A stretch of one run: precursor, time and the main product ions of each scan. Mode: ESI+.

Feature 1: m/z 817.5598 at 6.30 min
184.0724   0.29
185.0759   0.04
645.4880   0.04
758.5675   0.09
759.5710   1.00
769.4711   0.04
783.5731   0.09
784.5786   0.07
804.5470   0.03
805.5707   0.03
806.5641   0.25
807.5645   0.05
808.5731   0.06
809.5809   0.04

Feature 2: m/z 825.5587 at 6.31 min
184.0731   0.20
185.0733   0.04
227.0226   0.03
478.3316   0.15
550.3248   0.16
623.5056   0.05
642.5087   0.03
642.5613   0.03
697.4219   0.09
766.5399   0.08
766.5645   0.02
767.5774   0.60
783.5476   0.14
785.4431   0.03
806.5595   0.10
807.5509   0.05
825.5603   1.00

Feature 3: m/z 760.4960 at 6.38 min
86.0978   0.03
125.0001   0.07
184.0732   1.00
185.0760   0.55
186.0778   0.29
758.1335   0.11

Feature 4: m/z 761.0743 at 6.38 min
124.9995   0.04
184.0731   1.00
185.0762   0.33
186.0776   0.17

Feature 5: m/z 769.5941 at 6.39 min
184.0729   0.08
579.5332   0.11
580.5363   1.00
597.4839   0.03
721.4741   0.05
752.5494   0.06
758.5662   0.30
759.5732   0.04
760.5732   0.03
761.5778   0.02

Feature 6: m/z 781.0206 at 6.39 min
124.9992   0.03
146.9816   0.15
184.0729   0.85
185.0764   0.13
186.0778   0.07
465.2394   0.04
575.5031   0.29
576.5131   0.03
580.5413   0.05
597.4861   0.81
598.4893   0.28
621.4523   0.03
621.4958   0.06
721.4722   1.00
722.4799   0.34
758.5720   0.51
759.5706   0.73
760.5742   0.81
761.5759   0.42
762.5513   0.05
762.5767   0.14

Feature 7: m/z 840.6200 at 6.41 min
184.0731   0.13
655.5631   0.03
782.5679   1.00
840.6170   0.18

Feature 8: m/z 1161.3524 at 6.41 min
184.0732   0.10
758.5687   0.74
759.5736   0.13
760.5782   0.03
780.5518   0.15
781.5547   0.13
782.5671   1.00
783.5688   0.10
804.5471   0.08
805.5529   0.09
806.5666   0.14
1161.3420   0.11

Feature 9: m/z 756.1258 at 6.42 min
86.0971   0.02
124.9992   0.03
184.0730   1.00
185.0756   0.07
496.3279   0.02
734.5777   0.04
738.6172   0.02
754.5300   0.02

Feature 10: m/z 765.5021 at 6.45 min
184.0748   0.04
579.5336   0.14
580.5373   1.00
623.5014   0.06
624.5082   0.78

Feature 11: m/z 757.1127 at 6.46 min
86.0975   0.03
124.9989   0.03
184.0738   1.00
185.0737   0.16
754.5312   0.05

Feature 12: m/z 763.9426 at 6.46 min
184.0727   0.54
185.0776   0.18
186.0790   0.24
187.0823   0.11
188.0821   0.09
191.8262   0.02
239.2293   0.03
544.8087   0.04
579.5344   1.00
579.5703   0.08
623.4817   0.11
623.5031   0.54
705.5886   0.07

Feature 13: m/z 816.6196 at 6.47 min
184.0734   0.15
758.5680   1.00
816.6223   0.15

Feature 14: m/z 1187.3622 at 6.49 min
184.0738   0.12
758.5695   0.56
759.5752   0.12
760.5681   0.02
780.5460   0.10
781.5574   0.11
782.5710   0.40
783.5763   0.13
784.5880   0.35
785.5934   0.06
805.5503   0.02
806.5696   0.14
807.5660   0.12
808.5846   1.00
809.5910   0.18
810.5971   0.04
830.5646   0.07
831.5703   0.09
832.5776   0.05
832.6212   0.02
833.6011   0.02
834.5905   0.02
1187.3567   0.21

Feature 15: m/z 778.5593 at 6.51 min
184.0735   0.33
478.3257   0.03
479.3301   0.02
502.3288   0.03
503.3329   0.03
579.5347   0.10
637.5179   0.08
720.5549   0.03
758.5681   0.79
759.5640   0.02
778.5612   1.00

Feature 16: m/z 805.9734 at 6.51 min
184.0736   1.00
185.0759   0.05
622.4855   0.10
623.4994   0.09
746.4761   0.11
747.4847   0.08
747.5683   0.11
758.5684   0.06
759.5671   0.05
760.5851   0.03
780.5448   0.04
781.5414   0.03
782.5651   0.03
783.5701   0.04
784.5803   0.83
785.5861   0.93
786.5920   0.22

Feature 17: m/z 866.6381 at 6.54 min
184.0738   0.11
808.5837   1.00
866.6353   0.17

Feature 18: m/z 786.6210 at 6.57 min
124.9999   0.04
184.0734   1.00
185.0765   0.44
186.0778   0.18
784.0668   0.08

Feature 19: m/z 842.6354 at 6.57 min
184.0736   0.12
784.5841   1.00
842.6367   0.15

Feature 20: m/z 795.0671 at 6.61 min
146.9808   0.02
184.0735   0.71
185.0766   0.10
186.0769   0.05
502.3318   0.02
597.4875   0.04
598.4886   0.04
621.4807   0.05
622.4817   0.03
623.5034   0.05
624.5011   0.02
647.5060   0.05
648.4988   0.03
653.5487   0.03
721.4791   0.05
722.4846   0.02
735.4849   0.04
745.4746   0.06
746.4835   0.04
747.4972   0.09
748.5203   0.02
758.5673   0.27
759.5792   0.22
780.5475   0.23
781.5579   0.22
782.5707   0.33
783.5726   0.22
784.5853   0.79
785.5888   1.00
786.5923   0.93
787.5948   0.63
788.6080   0.20
790.5759   0.05
795.0659   0.23

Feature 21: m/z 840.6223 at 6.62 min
184.0738   0.12
655.5657   0.05
782.5705   1.00
840.6118   0.26

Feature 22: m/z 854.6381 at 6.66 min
184.0740   0.10
796.5847   1.00
854.6380   0.21

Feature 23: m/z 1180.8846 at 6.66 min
184.0730   0.09
732.6042   0.02
758.5660   0.50
759.5754   0.27
760.5690   0.03
766.5669   0.03
767.5770   0.03
782.5664   0.02
784.5815   1.00
785.5867   0.52
786.5936   0.06
792.5879   0.03
806.5625   0.04
808.5825   0.04
809.5884   0.05
810.5972   0.03

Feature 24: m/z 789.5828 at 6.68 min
184.0729   0.27
606.4941   0.08
729.4806   0.04
730.4860   0.43
731.6041   1.00
772.5778   0.03
784.5840   0.03

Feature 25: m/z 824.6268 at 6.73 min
184.0736   0.14
766.5736   1.00
824.6206   0.21

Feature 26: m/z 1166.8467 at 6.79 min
184.0738   0.15
734.5721   0.10
742.5769   0.14
743.5771   0.07
744.5854   0.05
758.5601   0.06
758.6329   0.05
760.5808   0.20
761.5829   0.09
766.5657   0.05
768.5869   0.61
769.5968   0.36
770.5903   0.13
772.5869   0.19
773.5830   0.08
773.6108   0.05
780.5536   0.06
781.5534   0.08
782.5708   0.14
783.5678   0.05
783.6060   0.05
784.5839   0.15
785.5878   0.11
786.5851   0.06
788.5511   0.05
790.5675   0.17
791.5651   0.08
792.5916   0.12
793.5935   0.06
795.5923   0.05
796.5827   0.06
806.5622   0.11
807.5668   0.09
810.6202   0.05
814.5833   0.06
1166.8506   1.00

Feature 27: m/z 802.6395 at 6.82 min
184.0730   0.15
744.5858   1.00
802.6393   0.18

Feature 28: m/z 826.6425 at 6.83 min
184.0731   0.14
768.5881   1.00
826.6390   0.15

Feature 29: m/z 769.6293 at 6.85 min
124.9995   0.03
184.0732   0.86
185.0761   0.20
628.5359   0.05
760.5833   1.00
761.5868   0.90
762.5875   0.05
767.1182   0.04

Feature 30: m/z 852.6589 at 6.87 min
184.0728   0.11
794.6026   1.00
852.6522   0.13

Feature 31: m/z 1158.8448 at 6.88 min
184.0729   0.09
760.5819   0.85
761.5847   1.00
762.5875   0.45
763.5919   0.08
794.6019   0.02
795.6060   0.04
796.6060   0.02
1158.8500   0.07

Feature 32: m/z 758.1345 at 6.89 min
184.0736   1.00
185.0763   0.02

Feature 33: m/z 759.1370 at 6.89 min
124.9993   0.03
184.0735   1.00
185.0766   0.10

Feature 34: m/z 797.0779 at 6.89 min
124.9995   0.03
184.0729   1.00
185.0764   0.20
186.0774   0.09
607.5673   0.11
608.5679   0.05
760.5764   0.06
761.5778   0.03
782.5608   0.06
783.5692   0.09
784.5680   0.02
794.0479   0.02
797.0732   0.16

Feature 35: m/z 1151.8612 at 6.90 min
184.0733   0.10
577.5220   0.02
599.5010   0.02
723.4902   0.08
724.4995   0.03
758.5715   0.02
760.5858   0.93
761.5880   0.49
762.5805   0.02
782.5662   1.00
783.5714   0.47
784.5790   0.05
1151.8676   0.49

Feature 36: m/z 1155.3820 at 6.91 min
184.0725   0.13
599.5108   0.03
723.4965   0.02
742.5649   0.03
744.5581   0.02
744.5846   0.06
756.5716   0.07
757.6135   0.04
758.5507   0.05
759.5935   0.02
760.5832   1.00
761.5917   0.39
762.5887   0.14
766.5549   0.07
768.5889   0.43
769.5766   0.03
769.5985   0.08
771.6190   0.02
772.5624   0.02
772.5938   0.02
782.5655   0.65
783.5765   0.11
784.5593   0.06
784.5891   0.04
785.5925   0.05
786.5976   0.04
787.6066   0.09
789.5922   0.05
790.5714   0.29
791.5748   0.03
794.6069   0.04
798.5903   0.06
799.6157   0.04
806.5549   0.04
835.5946   0.04
1155.3738   0.49

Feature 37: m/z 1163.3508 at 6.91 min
184.0732   0.18
504.3385   0.02
723.4854   0.08
724.4960   0.04
735.5918   0.04
744.5967   0.04
747.5021   0.02
760.5837   1.00
761.5854   0.42
762.5932   0.23
763.6068   0.08
768.5899   0.06
769.5872   0.16
770.5995   0.32
771.6043   0.27
772.5898   0.19
774.6028   0.02
782.5703   0.70
783.5699   0.47
784.5692   0.15
784.5977   0.08
786.5898   0.03
793.5530   0.02
794.6040   0.06
795.6011   0.03
804.5466   0.04
805.6027   0.02
805.6273   0.04
806.5434   0.03
806.5693   0.09
808.5682   0.02
832.5801   0.02
1163.3583   0.93

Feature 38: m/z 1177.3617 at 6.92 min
184.0735   0.07
760.5808   1.00
761.5847   0.14
762.5910   0.02
782.5678   0.05
783.5715   0.03
798.5974   0.02
810.5934   0.03
834.6005   0.46
835.5997   0.05
1177.3645   0.19

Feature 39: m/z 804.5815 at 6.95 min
184.0727   0.11
185.0751   0.01
478.3303   0.01
504.3377   0.02
506.3596   0.02
526.3323   0.02
577.5098   0.01
619.5668   0.01
621.4833   0.03
663.5336   0.01
676.4532   0.01
745.4780   0.03
745.5128   0.01
745.5859   0.01
745.6136   0.01
746.5956   0.11
760.5873   0.01
780.5776   0.01
781.5938   0.01
787.6027   0.01
798.5427   0.01
798.5793   0.01
804.5704   1.00

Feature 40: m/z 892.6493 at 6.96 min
184.0731   0.10
834.5986   1.00
892.6492   0.21

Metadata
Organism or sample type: Homo sapiens
Material: fasted plasma
Clinical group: bipolar disorder
Method: positive mode QTOF
Project: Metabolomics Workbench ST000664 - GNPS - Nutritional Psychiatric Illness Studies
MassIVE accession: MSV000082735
